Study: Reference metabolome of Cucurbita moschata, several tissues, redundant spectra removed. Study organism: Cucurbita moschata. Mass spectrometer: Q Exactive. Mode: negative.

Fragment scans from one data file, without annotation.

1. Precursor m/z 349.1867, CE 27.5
intense, over 20%: m/z 59.0125
moderate, 5 to 20%: m/z 80.9639, 259.1339, 277.1444
faint, up to 5%: m/z 71.0126, 85.0284, 96.9592, 101.0233, 289.1671, 313.1472, 331.1569

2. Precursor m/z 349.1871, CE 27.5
intense, over 20%: m/z 59.0126, 71.0126, 89.0232, 101.0234, 113.0234, 119.0337, 169.1227, 349.1866
moderate, 5 to 20%: m/z 73.0282, 85.0282, 95.0126, 164.0710, 187.1332, 277.1925

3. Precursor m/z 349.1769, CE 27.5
intense, over 20%: m/z 80.0492, 80.9639, 142.1228, 162.0552, 305.1870
moderate, 5 to 20%: m/z 59.0126, 65.0384, 71.0126, 96.0443, 118.0652, 144.9866, 187.1327, 195.1495, 306.1898

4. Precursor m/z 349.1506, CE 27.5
intense, over 20%: m/z 59.0125
moderate, 5 to 20%: m/z 71.0126, 72.9917, 74.9016, 96.9585, 107.9750, 109.9570, 120.0112, 223.1000, 349.1504

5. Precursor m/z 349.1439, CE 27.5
intense, over 20%: m/z 146.0813, 217.1188, 277.1228, 349.1440
moderate, 5 to 20%: m/z 70.0285, 71.0125, 71.0489, 87.0551, 99.0438, 130.0322
faint, up to 5%: m/z 116.0705, 128.0346, 147.0589, 278.1261

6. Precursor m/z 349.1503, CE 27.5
intense, over 20%: m/z 59.0126, 80.9639, 120.0809, 126.9946, 200.1442, 239.0820, 244.1340, 269.1293, 287.1410, 331.1298
moderate, 5 to 20%: m/z 71.0125, 89.0232, 101.0232, 167.0578

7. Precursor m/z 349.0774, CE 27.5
intense, over 20%: m/z 69.0333, 97.0281, 109.0284, 125.0234, 153.0185
moderate, 5 to 20%: m/z 59.0125, 71.0125, 85.0281, 108.0206, 123.0077, 151.0030, 152.0104, 169.0134, 187.0247

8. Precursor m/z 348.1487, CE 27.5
intense, over 20%: m/z 120.0114, 209.1178, 227.1282
moderate, 5 to 20%: m/z 59.0125
faint, up to 5%: m/z 143.0458, 210.1219

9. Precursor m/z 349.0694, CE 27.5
intense, over 20%: m/z 59.0125, 126.9945
faint, up to 5%: m/z 127.9977

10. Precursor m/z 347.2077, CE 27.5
intense, over 20%: m/z 59.0125
moderate, 5 to 20%: m/z 65.0698, 104.9054, 149.1263, 152.9958, 164.0707, 228.8999

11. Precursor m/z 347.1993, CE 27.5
intense, over 20%: m/z 68.0241, 109.0284, 121.0284, 171.1021, 175.1120, 311.2227
moderate, 5 to 20%: m/z 59.0127, 68.9441, 160.9885, 193.1212, 208.8259, 211.1325, 225.1495, 309.2058

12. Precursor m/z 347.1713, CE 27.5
intense, over 20%: m/z 59.0125, 71.0125, 101.0233, 347.1712
moderate, 5 to 20%: m/z 73.0282, 85.0283, 89.0232, 113.0232, 119.0337, 167.1071, 169.1226, 185.1175, 229.1436, 315.1443

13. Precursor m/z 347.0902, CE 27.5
intense, over 20%: m/z 59.0125, 128.0341, 265.1192
moderate, 5 to 20%: m/z 56.9064, 84.0440, 131.8710, 136.0096, 198.1078, 236.2442, 247.1053

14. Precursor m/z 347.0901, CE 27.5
intense, over 20%: m/z 69.0332, 118.9726, 275.9714

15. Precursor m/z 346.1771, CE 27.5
intense, over 20%: m/z 93.0446, 164.1436, 190.1230, 208.1337, 284.1770, 302.1874, 346.1771
moderate, 5 to 20%: m/z 142.9896, 162.1279
faint, up to 5%: m/z 59.0126, 96.9587, 186.9618, 267.0694, 328.1686

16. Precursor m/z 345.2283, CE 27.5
intense, over 20%: m/z 345.2282
moderate, 5 to 20%: m/z 181.1229
faint, up to 5%: m/z 78.9577, 83.0490, 99.0804, 123.0805, 125.0963, 141.0909, 151.1115, 152.9951, 163.1125, 227.1282, 245.1396, 303.2093

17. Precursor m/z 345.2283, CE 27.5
intense, over 20%: m/z 345.2281
moderate, 5 to 20%: m/z 152.9953, 181.1226
faint, up to 5%: m/z 57.0333, 78.9578, 83.0490, 99.0804, 125.0963, 139.1118, 141.0912, 151.1118, 215.1279, 227.1276, 245.1393

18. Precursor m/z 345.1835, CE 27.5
intense, over 20%: m/z 78.9579, 186.9570, 211.0934, 214.1284, 251.1653, 284.9451, 290.9704, 309.2065

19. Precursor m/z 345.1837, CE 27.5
intense, over 20%: m/z 59.0126, 70.9304, 123.0441, 197.1173, 299.2571, 309.2069
moderate, 5 to 20%: m/z 73.0518, 111.0802, 121.8871, 126.9950, 160.9556, 214.0032, 227.1272, 229.1329

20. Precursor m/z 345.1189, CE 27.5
intense, over 20%: m/z 59.0125, 123.0441
moderate, 5 to 20%: m/z 147.0654
faint, up to 5%: m/z 71.0123, 75.0075, 95.0492, 101.0235, 113.0232, 124.0475, 161.0445

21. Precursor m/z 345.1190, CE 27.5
intense, over 20%: m/z 59.0125, 70.0018, 123.0442
moderate, 5 to 20%: m/z 78.9578, 105.0164, 257.2588

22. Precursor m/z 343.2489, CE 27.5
intense, over 20%: m/z 343.2489
moderate, 5 to 20%: m/z 99.0804, 129.0911, 181.1227, 211.1336, 213.1492
faint, up to 5%: m/z 58.0047, 59.0124, 127.0754, 183.1387, 193.1225, 275.2007, 293.2126, 311.2230

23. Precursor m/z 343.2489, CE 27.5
intense, over 20%: m/z 225.1491, 343.2487
moderate, 5 to 20%: m/z 99.0804, 171.1019, 193.1227, 243.1598
faint, up to 5%: m/z 59.0126, 69.0332, 72.9918, 83.0490, 125.0959, 137.0963, 211.1333, 325.2390

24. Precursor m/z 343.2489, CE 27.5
intense, over 20%: m/z 171.1019, 343.2489
moderate, 5 to 20%: m/z 121.1013, 293.2128
faint, up to 5%: m/z 59.0123, 83.0490, 99.0803, 125.0961, 127.1117, 137.0961, 139.1118, 193.1231, 211.1336, 225.1495

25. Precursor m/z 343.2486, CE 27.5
intense, over 20%: m/z 171.1019, 343.2486
moderate, 5 to 20%: m/z 99.0803, 193.1228, 225.1491, 243.1597, 289.1806
faint, up to 5%: m/z 59.0125, 69.0331, 121.0285, 121.1012, 125.0958, 211.1335, 293.2124

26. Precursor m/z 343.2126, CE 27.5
intense, over 20%: m/z 83.0490, 135.0806, 171.1019, 255.1602, 285.1706, 343.2126
moderate, 5 to 20%: m/z 71.0490, 95.0490, 97.0647, 106.0412, 153.0915, 201.1128, 237.1491, 249.1490

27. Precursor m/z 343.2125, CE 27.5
intense, over 20%: m/z 135.0807, 171.1018, 183.0115, 237.1493, 343.2119
moderate, 5 to 20%: m/z 83.0490, 87.0439, 95.0491, 97.0648, 153.0911, 201.1128, 249.1493, 289.1805, 325.2018

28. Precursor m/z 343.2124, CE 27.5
intense, over 20%: m/z 125.0961, 187.0968
moderate, 5 to 20%: m/z 97.0646, 188.1004
faint, up to 5%: m/z 57.0332, 59.0125, 121.0285, 123.0803, 126.0994, 169.0859

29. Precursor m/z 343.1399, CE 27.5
intense, over 20%: m/z 59.0125
moderate, 5 to 20%: m/z 71.0127, 89.0233, 134.0464
faint, up to 5%: m/z 69.9222, 78.9578, 101.0232

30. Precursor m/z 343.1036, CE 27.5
intense, over 20%: m/z 59.0125, 163.0392, 343.1029
moderate, 5 to 20%: m/z 71.0125, 85.0284, 89.0230, 93.0334, 97.0284, 101.0232, 109.0285, 113.0233, 125.0232, 135.0443, 145.0287

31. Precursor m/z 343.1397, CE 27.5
intense, over 20%: m/z 59.0125
moderate, 5 to 20%: m/z 71.0126, 89.0232
faint, up to 5%: m/z 85.0283

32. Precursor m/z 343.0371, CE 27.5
intense, over 20%: m/z 59.0125, 201.0249
moderate, 5 to 20%: m/z 70.0470, 159.0138, 202.0267
faint, up to 5%: m/z 98.1342, 157.0349

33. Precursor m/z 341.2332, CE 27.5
intense, over 20%: m/z 225.1492, 341.2327
moderate, 5 to 20%: m/z 97.0647, 171.1018, 193.1228, 197.0273, 243.1601
faint, up to 5%: m/z 59.0123, 69.0333, 84.0204, 183.0114, 198.0331, 211.1339, 291.1972

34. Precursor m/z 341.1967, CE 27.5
intense, over 20%: m/z 59.0125, 141.0911, 155.1068, 217.1075
moderate, 5 to 20%: m/z 71.0125, 89.0232, 101.0234, 113.0234, 119.0338, 145.0860, 169.1224, 171.1019, 199.0969, 213.1125

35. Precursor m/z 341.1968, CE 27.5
intense, over 20%: m/z 81.0333, 83.0489, 93.0333, 111.0440, 151.0755, 169.0860, 171.1018, 201.1125, 213.1126, 341.1974
moderate, 5 to 20%: m/z 59.0125, 71.0489, 123.0440, 287.1646

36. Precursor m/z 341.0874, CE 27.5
intense, over 20%: m/z 135.0441, 179.0342
moderate, 5 to 20%: m/z 59.0125, 89.0232, 179.0677
faint, up to 5%: m/z 57.0331, 71.0125, 75.0074, 78.9578, 101.0230, 119.0338, 134.0360, 136.0473, 180.0376

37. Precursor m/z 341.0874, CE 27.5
intense, over 20%: m/z 135.0441, 179.0342
moderate, 5 to 20%: m/z 341.0865
faint, up to 5%: m/z 59.0125, 134.0362, 136.0475, 180.0377

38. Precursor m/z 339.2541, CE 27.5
intense, over 20%: m/z 197.0269, 225.1491, 239.1648, 321.2435, 339.2530
moderate, 5 to 20%: m/z 68.0241, 129.0909, 209.1545, 227.1650, 239.0748, 253.0897, 267.1060, 295.1382, 309.1529

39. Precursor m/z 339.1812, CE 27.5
intense, over 20%: m/z 221.1542
moderate, 5 to 20%: m/z 59.0125, 222.1575, 339.1812
faint, up to 5%: m/z 203.1430, 247.1332, 265.1439

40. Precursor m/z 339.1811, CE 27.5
intense, over 20%: m/z 73.0282, 125.0962, 187.0968, 221.1542
moderate, 5 to 20%: m/z 183.0108
faint, up to 5%: m/z 59.0125, 61.9870, 97.0647, 123.0800, 222.1571

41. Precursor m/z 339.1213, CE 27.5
intense, over 20%: m/z 171.1017
faint, up to 5%: m/z 59.0125, 78.9578, 110.9842, 172.1051, 185.0212, 339.1219

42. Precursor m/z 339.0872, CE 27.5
intense, over 20%: m/z 121.0285, 147.0442, 183.0115, 193.1017, 197.0270, 251.1074, 295.0974, 339.0875
moderate, 5 to 20%: m/z 59.0126, 207.1169, 223.0765, 237.1495, 241.1437, 251.0718

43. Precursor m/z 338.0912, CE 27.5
intense, over 20%: m/z 109.0272, 112.0143, 124.0757, 126.9946, 166.0976
moderate, 5 to 20%: m/z 59.0124, 65.9972, 68.0240, 111.0078, 303.0451
faint, up to 5%: m/z 96.0192, 125.0795, 128.9910, 303.1607

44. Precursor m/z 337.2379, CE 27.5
intense, over 20%: m/z 111.0076, 111.0804, 225.1491, 319.2275, 337.2379
moderate, 5 to 20%: m/z 59.0125, 85.0283, 154.9971, 173.0086, 197.1541, 237.0582, 239.1646, 251.0736, 291.2325

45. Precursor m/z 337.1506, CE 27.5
intense, over 20%: m/z 59.0125, 71.0126, 89.0232, 101.0233, 111.0077, 113.0234, 119.0339, 337.1504
moderate, 5 to 20%: m/z 72.9919, 85.0282, 173.0086
faint, up to 5%: m/z 58.0046, 95.0126, 154.9976

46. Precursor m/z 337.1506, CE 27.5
intense, over 20%: m/z 59.0125, 71.0126, 89.0232, 101.0233, 111.0077, 113.0234, 119.0339, 337.1504
moderate, 5 to 20%: m/z 72.9919, 85.0282, 173.0086
faint, up to 5%: m/z 58.0046, 95.0126, 154.9976

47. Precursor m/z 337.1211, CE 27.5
intense, over 20%: m/z 101.0596, 125.0597, 126.9945, 337.1210
moderate, 5 to 20%: m/z 111.0076, 309.1265
faint, up to 5%: m/z 126.0635, 153.0551, 183.0112, 194.9846, 224.0603, 251.0474, 252.0554, 319.2271

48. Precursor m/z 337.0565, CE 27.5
intense, over 20%: m/z 111.0076, 173.0083
moderate, 5 to 20%: m/z 85.0282, 129.0183, 154.9977, 191.0188
faint, up to 5%: m/z 67.0175, 72.9918, 83.0125, 112.0111

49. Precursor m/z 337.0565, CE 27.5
intense, over 20%: m/z 111.0076, 173.0083
moderate, 5 to 20%: m/z 85.0282, 154.9976, 191.0190
faint, up to 5%: m/z 59.0123, 67.0176, 72.9918, 83.0127, 101.0231, 112.0111, 129.0184

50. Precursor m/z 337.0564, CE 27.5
intense, over 20%: m/z 111.0076, 173.0082
moderate, 5 to 20%: m/z 59.0125, 85.0282, 129.0182, 154.9975, 191.0190
faint, up to 5%: m/z 67.0176, 72.9918, 83.0126, 112.0113

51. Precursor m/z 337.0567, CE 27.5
intense, over 20%: m/z 111.0077, 173.0083
moderate, 5 to 20%: m/z 75.0074, 85.0283, 154.9979
faint, up to 5%: m/z 67.0175, 72.9917, 83.0125, 101.0232, 112.0111, 129.0182

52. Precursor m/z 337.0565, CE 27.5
intense, over 20%: m/z 111.0076, 173.0082
moderate, 5 to 20%: m/z 85.0282, 154.9977, 191.0191
faint, up to 5%: m/z 67.0176, 72.9918, 83.0125, 101.0233, 112.0111, 129.0184

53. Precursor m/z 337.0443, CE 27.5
intense, over 20%: m/z 78.9578, 111.0189
moderate, 5 to 20%: m/z 225.0159, 337.0449
faint, up to 5%: m/z 59.0123, 96.9685, 110.9841, 146.0457, 278.9174

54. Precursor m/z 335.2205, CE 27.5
intense, over 20%: m/z 253.2170
moderate, 5 to 20%: m/z 59.0125, 254.2207, 335.2215
faint, up to 5%: m/z 78.1009, 78.9578, 297.7849

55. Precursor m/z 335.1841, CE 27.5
intense, over 20%: m/z 235.1700, 253.1808
moderate, 5 to 20%: m/z 59.0125, 223.1696, 254.1835, 275.1630, 335.1792
faint, up to 5%: m/z 236.1728, 277.1424, 287.1654, 293.1622, 319.1523

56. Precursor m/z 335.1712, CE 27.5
intense, over 20%: m/z 173.1174, 335.1713
moderate, 5 to 20%: m/z 59.0126, 71.0126, 85.0284, 101.0232, 126.9947, 273.1241, 317.1145
faint, up to 5%: m/z 73.0283, 83.0126, 113.0232, 229.0983, 317.1605

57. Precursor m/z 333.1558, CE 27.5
intense, over 20%: m/z 59.0125, 155.1069, 171.1018, 199.0970, 217.1074, 273.1344, 291.1449, 333.1564
moderate, 5 to 20%: m/z 137.0961, 164.0711, 186.1239, 215.1284, 292.1490
faint, up to 5%: m/z 156.1103

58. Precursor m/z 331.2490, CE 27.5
intense, over 20%: m/z 157.0861, 331.2490
moderate, 5 to 20%: m/z 113.0962, 171.1378, 187.0968, 313.2388
faint, up to 5%: m/z 59.0125, 111.0804, 129.0908, 141.0912, 141.1275, 151.0757, 155.1430, 169.1234

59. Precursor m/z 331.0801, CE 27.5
intense, over 20%: m/z 125.0234, 133.0497, 168.0056
moderate, 5 to 20%: m/z 72.9918, 75.0075, 124.0156, 149.9949, 205.0711
faint, up to 5%: m/z 59.0125, 71.0125, 99.0076, 123.0077, 169.0132, 313.0563

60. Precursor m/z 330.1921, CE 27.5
intense, over 20%: m/z 102.0549, 209.1177, 227.1283
faint, up to 5%: m/z 59.0125, 83.0490, 163.1122, 165.1272, 210.1216, 228.1319, 286.1664
